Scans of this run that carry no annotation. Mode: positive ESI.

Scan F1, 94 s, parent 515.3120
#mz rel_int
104.1073 129
162.9467 26
184.0735 28
240.0977 18
313.2741 57
419.1894 26
419.2506 18
431.1866 36
449.2020 19
475.2156 21
478.2659 34
478.3272 184
485.7779 67
515.3137 1000

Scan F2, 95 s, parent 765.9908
#mz rel_int
459.2502 226
518.3198 1000
765.9830 167

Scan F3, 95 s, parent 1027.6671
#mz rel_int
459.2407 32
496.3384 118
518.3169 177
519.3267 42
535.3027 13
544.3329 14
546.3599 25
991.6723 166
997.6843 20
1013.6552 285
1014.6503 43
1015.6091 20
1015.6664 29
1027.6655 1000

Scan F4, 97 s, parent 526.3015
#mz rel_int
104.1090 219
146.9764 16
184.0726 35
203.0117 92
262.0766 52
295.1854 44
313.2670 23
370.1755 37
459.2469 124
478.3216 42
518.3204 366
518.3661 29
526.3038 1000

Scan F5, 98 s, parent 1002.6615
#mz rel_int
496.3398 154
518.3227 72
991.6749 539
1002.6610 1000

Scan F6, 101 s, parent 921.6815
#mz rel_int
104.1071 19
426.3577 405
496.3464 51
497.3361 16
502.3559 17
518.3236 103
519.3307 25
522.3662 21
544.3402 36
794.4707 106
861.4888 33
862.5148 38
921.6893 1000

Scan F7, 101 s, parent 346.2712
#mz rel_int
98.9810 73
115.1226 84
143.0103 61
171.0068 65
172.9858 77
194.0241 59
196.0393 73
198.0217 106
214.0505 113
256.0266 106
284.0189 174
286.0019 65
302.0298 283
346.2752 1000

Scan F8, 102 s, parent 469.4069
#mz rel_int
89.0602 231
90.0636 46
133.0855 308
134.0894 107
177.1119 155
178.1140 69
283.1753 1000
284.1785 945
415.3578 77
433.3680 110
452.3669 511

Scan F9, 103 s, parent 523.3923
#mz rel_int
86.0971 43
104.1073 229
105.1103 60
124.9991 60
184.0730 1000
185.0757 297
340.2924 55
505.3476 474
521.6834 43

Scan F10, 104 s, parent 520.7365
#mz rel_int
104.1082 214
146.9839 147
184.0724 1000
369.1768 101
457.2043 188
459.2769 169
460.2547 235
461.2560 637
496.3371 567
502.3482 157
502.4008 225
503.2426 335
504.3484 116
518.3221 550

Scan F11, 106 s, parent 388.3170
#mz rel_int
59.0625 1000
129.0549 50
133.0853 76
353.2709 41
353.2961 55
371.2308 57
371.3260 141
388.3169 601

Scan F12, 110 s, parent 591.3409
#mz rel_int
59.0618 60
86.0960 21
184.0732 46
349.2171 42
533.3268 52
537.2583 52
537.4251 52
573.4451 27
591.3384 1000

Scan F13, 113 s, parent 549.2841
#mz rel_int
59.0626 130
104.1081 35
105.1110 9
124.9980 10
184.0723 125
185.0744 23
435.1707 23
437.1987 15
489.2500 18
490.2405 42
531.3492 13
531.3680 18
547.6041 10
549.2892 1000

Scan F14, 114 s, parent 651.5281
#mz rel_int
59.0625 161
184.0707 29
349.2122 107
371.2485 27
511.3129 62
531.2242 16
531.3307 16
548.3640 22
578.2644 30
591.4442 17
631.4191 22
633.4630 22
634.4545 18
651.5287 1000

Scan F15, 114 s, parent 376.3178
#mz rel_int
69.0716 18
137.0536 26
201.1517 32
256.9654 222
274.9637 28
335.1721 375
341.2385 154
376.3212 1000

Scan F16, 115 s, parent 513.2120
#mz rel_int
457.1501 1000
513.2105 353

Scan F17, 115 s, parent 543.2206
#mz rel_int
104.1081 41
184.0846 55
280.9920 82
325.2069 183
393.1784 65
439.1734 68
483.1975 449
484.2035 170
487.1629 1000

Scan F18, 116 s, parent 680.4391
#mz rel_int
104.1079 67
184.0745 31
262.0808 45
492.2870 33
532.3324 23
540.3202 367
540.8271 23
560.3135 42
591.1800 73
620.3229 225
621.1821 66
621.3942 49
621.4198 187
680.4426 1000

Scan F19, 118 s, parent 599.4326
#mz rel_int
59.0623 45
297.2340 55
319.1928 1000
337.2059 286
436.2516 64
470.2317 49
512.3653 118
526.2798 55
599.4397 606

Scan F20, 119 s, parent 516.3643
#mz rel_int
104.1086 54
127.1131 48
161.0193 31
327.2533 344
327.2892 55
355.2847 673
413.2629 65
457.2903 558
516.3646 1000

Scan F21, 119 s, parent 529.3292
#mz rel_int
104.1079 103
240.0993 37
327.2960 63
329.2108 42
330.2109 69
433.1978 40
445.2064 28
470.2740 74
473.1302 157
489.2249 56
492.2831 36
492.3389 142
499.7834 75
529.3274 1000

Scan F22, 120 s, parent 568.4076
#mz rel_int
184.0733 130
492.3438 75
510.3545 1000
568.4071 104

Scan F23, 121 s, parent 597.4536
#mz rel_int
184.0709 121
477.1790 85
492.3410 52
495.2038 49
510.3543 1000
597.4507 334

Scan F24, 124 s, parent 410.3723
#mz rel_int
59.0631 428
119.0871 32
149.0223 100
150.0250 27
165.0959 40
266.1786 29
322.2362 32
352.3127 41
369.2105 62
374.3098 60
375.2551 61
393.2991 52
393.3278 61
410.3730 1000

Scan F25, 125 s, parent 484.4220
#mz rel_int
89.0604 227
90.0637 66
133.0860 336
134.0882 144
135.0906 66
177.1124 91
178.1140 89
179.1169 55
283.1754 463
284.1789 926
285.1807 1000
449.3696 85
466.3764 45
467.3836 649

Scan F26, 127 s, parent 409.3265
#mz rel_int
71.0893 298
149.0196 370
149.0280 185
150.0311 310
151.0768 825
165.0868 260
191.1028 349
211.1512 73
229.1588 77
233.1586 77
251.1682 160
279.1935 591
355.3057 95
391.3246 1000

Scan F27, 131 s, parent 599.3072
#mz rel_int
69.0452 139
119.0846 242
133.0614 37
219.1761 57
263.1275 84
397.1959 78
411.1771 105
531.2736 786
581.4466 37
582.2564 37
599.3106 1000

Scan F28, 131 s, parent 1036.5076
#mz rel_int
397.2009 67
531.2736 1000
548.2995 394
1036.5068 258

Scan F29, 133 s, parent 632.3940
#mz rel_int
102.1280 363
573.4286 17
591.3923 48
614.4468 15
632.3934 1000

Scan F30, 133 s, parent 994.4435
#mz rel_int
377.0903 242
433.1534 362
489.2148 1000
506.2452 364
546.3499 197
865.2946 179
921.3541 68
934.5143 64
977.4359 146
994.4554 665

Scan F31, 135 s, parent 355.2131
#mz rel_int
295.1943 1000
313.2053 328
355.2164 118

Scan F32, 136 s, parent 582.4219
#mz rel_int
184.0729 219
524.3702 1000
582.4233 118

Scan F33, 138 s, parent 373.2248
#mz rel_int
79.0704 59
245.2198 52
246.2246 306
264.2415 268
271.9551 55
295.1967 1000
313.2052 452
338.2749 41
355.2210 63
356.1143 231
356.2791 105

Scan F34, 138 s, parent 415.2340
#mz rel_int
295.1943 1000
296.1955 69
313.2064 453
355.2160 206
373.2267 87

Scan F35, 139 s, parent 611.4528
#mz rel_int
184.0721 81
295.1945 196
313.2083 75
506.3566 62
524.3717 1000
551.4349 172
558.4710 42
576.4708 78
594.4799 54

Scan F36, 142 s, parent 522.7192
#mz rel_int
59.0652 52
86.0954 42
104.1060 69
184.0737 1000
477.2290 49
504.3380 478
504.4174 75

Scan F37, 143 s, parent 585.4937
#mz rel_int
89.0603 176
133.0863 313
134.0886 97
177.1119 178
178.1144 71
327.2046 46
371.2280 835
372.2306 1000
527.3807 180
554.3412 168
555.3401 166
568.4513 208

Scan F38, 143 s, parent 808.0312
#mz rel_int
487.2802 246
546.3527 1000
808.0336 212

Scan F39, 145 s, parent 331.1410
#mz rel_int
91.0578 95
98.9773 76
149.0208 135
150.0226 61
205.1023 127
206.0878 67
219.1055 113
220.1243 1000
225.0676 101
235.1487 800
236.1189 188
237.1618 65
251.1821 67
281.1045 137

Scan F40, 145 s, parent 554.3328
#mz rel_int
223.0608 88
281.0598 76
297.0897 75
321.0290 233
355.0641 264
371.0999 351
377.0903 855
433.1548 323
494.1779 310
512.1950 118
537.1946 1000
546.3491 77
546.3767 79
554.3304 233

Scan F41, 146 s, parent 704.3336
#mz rel_int
184.0680 59
203.0079 55
262.0801 78
541.2221 278
546.3535 83
562.3247 155
562.8217 231
584.2949 47
644.3203 1000
660.4251 109
704.3311 52

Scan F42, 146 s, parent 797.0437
#mz rel_int
104.1076 57
184.0746 98
487.2757 213
506.3539 89
506.3823 43
524.3673 721
524.4111 44
525.3779 44
546.3530 1000
797.0336 432

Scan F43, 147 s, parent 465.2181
#mz rel_int
119.0856 61
220.1248 412
223.1492 232
225.0634 88
235.1484 1000
237.1627 241
281.1084 60
299.1212 59
313.1321 75
331.1476 909
361.2030 191
403.2228 59
405.2169 108
465.2248 147

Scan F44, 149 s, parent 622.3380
#mz rel_int
104.1076 61
184.0733 219
399.3251 74
459.2328 55
480.2018 66
503.2467 41
506.2903 149
561.2076 49
562.1994 69
562.2237 67
562.3247 90
563.3155 133
620.4111 39
622.3409 1000

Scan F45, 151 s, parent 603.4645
#mz rel_int
321.2091 1000
339.2202 264
603.4642 923

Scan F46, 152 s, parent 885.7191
#mz rel_int
321.2094 375
339.2213 119
603.4635 1000
885.7200 262

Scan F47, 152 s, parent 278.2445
#mz rel_int
98.9738 149
98.9913 31
158.0127 454
176.0234 33
243.1188 20
278.2471 1000

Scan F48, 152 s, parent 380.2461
#mz rel_int
185.0118 67
193.1445 80
199.0211 53
222.1422 88
320.1914 45
321.2082 1000
337.1696 46
338.9631 70
339.1808 161
339.2139 243
357.1916 81
380.2498 284

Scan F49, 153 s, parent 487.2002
#mz rel_int
217.0552 22
219.0536 138
309.2068 52
353.1185 74
367.2480 28
470.4037 21
487.2004 1000

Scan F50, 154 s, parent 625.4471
#mz rel_int
59.0634 128
60.0663 20
219.1705 13
345.2774 8
503.1567 27
503.1750 23
505.2105 23
565.1833 123
618.4908 20
625.4427 1000

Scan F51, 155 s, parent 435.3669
#mz rel_int
133.0857 80
165.0299 45
239.1482 738
256.9633 223
375.2376 67
391.3121 69
394.1538 69
417.3093 213
435.3631 1000

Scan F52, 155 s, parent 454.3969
#mz rel_int
89.0615 157
133.0871 127
134.0900 63
135.0902 56
239.1468 218
240.1525 468
241.1527 341
301.1414 56
391.3533 134
401.3233 58
413.2665 190
419.3535 290
437.3725 509
454.3977 1000

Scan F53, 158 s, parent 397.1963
#mz rel_int
119.0856 1000
135.0832 384
173.0966 137
256.9643 223
256.9853 334
263.1249 169
337.1650 128
397.1954 520

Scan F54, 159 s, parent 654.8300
#mz rel_int
337.0249 92
393.0872 89
469.1187 58
525.1809 273
581.2423 862
582.2473 90
637.3036 1000
638.3111 232

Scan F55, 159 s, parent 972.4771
#mz rel_int
581.2420 154
637.3046 1000
654.3320 312
972.4803 187

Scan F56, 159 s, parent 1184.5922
#mz rel_int
397.2028 44
531.2745 1000
548.3003 134
637.3038 53
1184.5992 382

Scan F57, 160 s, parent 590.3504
#mz rel_int
59.0632 1000
277.2179 42
279.2307 154
444.1954 105
459.3410 121
530.1375 216
531.3015 144
537.4261 261
555.4423 649
573.4360 131
573.4589 236
573.4856 90
588.4560 182
588.4704 91

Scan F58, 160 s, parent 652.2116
#mz rel_int
579.2203 114
635.2925 1000
643.3138 195
644.3268 107

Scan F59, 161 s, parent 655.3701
#mz rel_int
525.1807 64
526.1840 129
581.2429 151
582.2452 358
637.3060 110
638.3069 1000

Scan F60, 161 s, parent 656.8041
#mz rel_int
525.1797 40
526.1826 50
527.1841 84
581.2407 148
582.2444 119
583.2477 406
637.3046 322
639.3108 1000
656.8087 61

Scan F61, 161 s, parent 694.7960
#mz rel_int
525.1812 44
579.5314 1000
581.2354 180
634.4508 65
637.3042 295
656.2762 79
686.2908 139
694.8021 229

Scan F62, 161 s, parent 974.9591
#mz rel_int
581.2408 147
637.3034 1000
638.3066 100
639.3101 88
654.3287 188
659.2838 712
966.4496 46
974.9600 556

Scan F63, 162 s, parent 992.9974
#mz rel_int
581.2323 100
637.2998 1000
654.3212 291
659.2827 51
660.2825 69
661.3152 56
695.3546 914
993.0011 68

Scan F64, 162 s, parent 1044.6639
#mz rel_int
195.1201 182
391.2894 70
391.3410 510
408.3681 1000
581.2425 75
637.3061 850
654.3326 349
974.9288 264
975.9288 43
975.9565 73
984.5253 157
1014.4661 49
1044.6680 151

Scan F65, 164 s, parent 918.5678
#mz rel_int
581.2423 228
637.3043 1000
918.5723 737

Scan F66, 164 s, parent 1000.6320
#mz rel_int
151.0964 374
347.3150 478
364.3414 1000
637.3080 62
1000.6368 377

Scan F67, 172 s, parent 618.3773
#mz rel_int
88.0792 27
88.1128 609
531.2761 132
618.3777 1000

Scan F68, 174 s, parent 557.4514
#mz rel_int
159.0786 120
160.0830 67
175.0143 44
231.0766 41
484.1946 74
540.2582 1000
557.4543 153

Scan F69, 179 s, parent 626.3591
#mz rel_int
88.1136 259
389.9135 35
579.4599 32
619.4882 65
626.3584 1000

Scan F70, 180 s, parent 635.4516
#mz rel_int
250.1942 38
355.2117 355
532.2943 56
553.2569 717
575.2193 29
617.4443 45
635.4598 1000

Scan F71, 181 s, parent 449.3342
#mz rel_int
59.0623 1000
59.0881 78
256.9679 62
367.2917 56
389.0208 57
414.2805 79
414.3222 59
431.3541 60
431.4098 60
449.3375 984

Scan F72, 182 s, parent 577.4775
#mz rel_int
119.0862 200
120.0912 89
263.1235 52
264.1277 92
307.1168 43
391.3546 40
398.1960 107
434.1505 107
523.4537 43
532.2787 625
541.4618 144
545.4086 48
559.4759 473
577.4771 1000

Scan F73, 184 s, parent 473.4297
#mz rel_int
59.0629 80
88.0771 48
88.1125 1000
473.4325 687

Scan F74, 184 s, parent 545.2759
#mz rel_int
183.0397 169
229.0013 498
355.2849 95
356.2851 137
361.0968 43
379.1064 59
383.3115 127
384.3212 136
435.1684 1000
545.2797 354

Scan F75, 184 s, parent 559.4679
#mz rel_int
59.0655 38
88.1135 17
355.2752 93
360.0704 188
370.2851 48
495.4216 110
559.4733 1000

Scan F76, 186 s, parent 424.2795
#mz rel_int
89.0603 229
96.9897 40
222.1228 60
237.1525 280
239.1424 188
239.1569 282
266.1812 198
322.9972 218
323.2248 836
407.3250 82
407.3528 204
422.2700 332
424.2825 1000

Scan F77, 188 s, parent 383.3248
#mz rel_int
172.9441 51
218.9506 48
309.1934 85
309.2157 45
323.2261 888
324.2222 81
341.2388 240
359.2567 37
366.3549 49
383.3281 1000

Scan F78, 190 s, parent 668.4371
#mz rel_int
309.2056 290
310.2020 90
310.2191 106
323.2277 650
324.2286 612
341.2381 160
342.2371 268
384.2524 211
608.5027 1000
626.5074 125
626.5246 75
633.5071 75
651.3259 102
668.4329 297

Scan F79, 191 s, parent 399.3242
#mz rel_int
57.0754 221
156.9830 321
159.1103 139
170.9930 72
187.1483 50
199.0678 258
299.1674 1000
338.9613 202
341.1909 338
341.1990 329
371.3228 282
381.2744 286
381.3115 393
382.3444 287

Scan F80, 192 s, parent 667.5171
#mz rel_int
309.2097 174
323.2241 418
327.2184 69
341.2351 177
383.2473 74
607.4943 372
625.5154 29
667.5147 1000

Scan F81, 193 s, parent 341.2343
#mz rel_int
323.2263 1000
341.2349 356

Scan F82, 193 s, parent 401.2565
#mz rel_int
323.2248 1000
341.2360 305
383.2449 177
401.2591 406

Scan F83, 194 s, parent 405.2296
#mz rel_int
211.1709 25
237.2235 40
323.2258 613
341.2351 248
345.1726 32
345.2178 112
359.2409 74
364.2539 74
405.2322 1000

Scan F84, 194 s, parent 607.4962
#mz rel_int
323.2265 1000
341.2378 318
359.2461 57
547.2517 44
607.4940 814

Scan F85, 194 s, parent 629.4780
#mz rel_int
199.0215 65
345.2207 62
453.3710 55
569.3289 69
612.4592 23
629.4800 1000

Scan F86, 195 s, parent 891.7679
#mz rel_int
323.2252 661
341.2349 217
359.2418 44
547.3210 55
547.4349 132
607.4992 1000
625.5060 206
891.7623 467

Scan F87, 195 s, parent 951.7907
#mz rel_int
323.2247 55
607.4916 154
667.5176 1000
685.5262 51
891.7663 145
951.7851 310

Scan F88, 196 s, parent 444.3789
#mz rel_int
59.0633 1000
310.2141 90
323.2252 116
324.2283 495
341.2339 48
342.2369 133
384.2491 134
444.3784 992

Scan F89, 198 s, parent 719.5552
#mz rel_int
184.0753 82
228.2015 109
244.1889 167
329.2419 279
413.2644 1000
615.4151 105
657.4248 213
657.4448 166
659.2863 120
659.3270 109
659.4454 236
675.4875 161
677.2832 79
719.5552 688

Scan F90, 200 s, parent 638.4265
#mz rel_int
59.0629 241
526.2094 16
582.2762 36
638.4268 1000

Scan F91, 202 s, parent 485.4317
#mz rel_int
100.1127 469
151.0945 133
324.2364 1000
342.2293 200
384.2378 53
384.2513 410
444.2705 57
468.2120 234
485.4343 298

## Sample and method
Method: positive mode
Run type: pooled QC
Study: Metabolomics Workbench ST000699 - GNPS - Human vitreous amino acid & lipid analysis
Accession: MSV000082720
